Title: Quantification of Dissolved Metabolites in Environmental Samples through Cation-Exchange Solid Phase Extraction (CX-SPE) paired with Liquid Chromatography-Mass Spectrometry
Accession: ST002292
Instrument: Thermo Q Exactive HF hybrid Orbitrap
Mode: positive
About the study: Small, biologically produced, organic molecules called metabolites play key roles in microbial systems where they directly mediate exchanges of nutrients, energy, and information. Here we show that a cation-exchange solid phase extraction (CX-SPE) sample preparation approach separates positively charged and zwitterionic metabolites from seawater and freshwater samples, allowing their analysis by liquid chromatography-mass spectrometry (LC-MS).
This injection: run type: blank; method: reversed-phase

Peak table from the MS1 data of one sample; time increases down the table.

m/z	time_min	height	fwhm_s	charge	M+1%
128.071	0.94	3.6e5	4	-	-
125.071	0.94	2.8e5	4	-	-
111.044	0.94	2.1e5	2	-	-
167.079	0.94	1.4e5	2	-	-
184.097	0.94	8.9e4	3	-	-
188.128	0.94	5.8e4	6	-	-
195.134	0.94	5.2e4	1	-	-
145.097	0.94	2.9e5	2	-	-
92.523	0.94	1.1e5	10	-	-
156.966	0.94	6.6e4	54	-	-
233.100	0.94	5.9e4	1	-	-
111.056	0.95	3.6e5	2	-	-
141.091	0.95	1.5e5	5	-	-
302.048	0.95	9.3e4	2	-	-
123.056	0.95	2.3e5	2	-	-
130.967	0.95	1.6e5	12	-	-
163.050	0.95	1.4e5	2	-	-
199.094	0.95	1.3e5	2	-	-
261.022	0.95	7.6e4	1	-	-
149.060	0.95	6.7e4	26	-	-
122.529	0.95	6.4e4	4	-	-
134.036	0.95	6.0e4	6	-	-
167.549	0.96	3.0e5	22	-	-
149.953	0.96	1.8e5	67	-	-
237.001	0.96	1.0e5	7	-	-
128.055	0.96	5.6e4	2	-	-
142.977	0.96	5.2e4	6	-	-
172.977	0.96	5.1e4	3	-	-
100.025	0.96	1.4e5	31	-	-
151.950	0.96	1.3e5	27	-	-
213.280	0.96	9.3e4	6	-	-
156.041	0.96	7.5e4	27	-	-
97.008	0.96	5.3e4	8	-	-
188.564	0.97	3.0e5	14	2	25
165.046	0.97	2.5e5	15	-	-
225.524	0.97	1.3e5	5	-	-
298.042	0.97	1.0e5	6	-	-
129.055	0.97	7.2e4	11	-	-
337.017	0.97	6.9e4	3	-	-
182.118	0.97	5.1e4	8	-	-
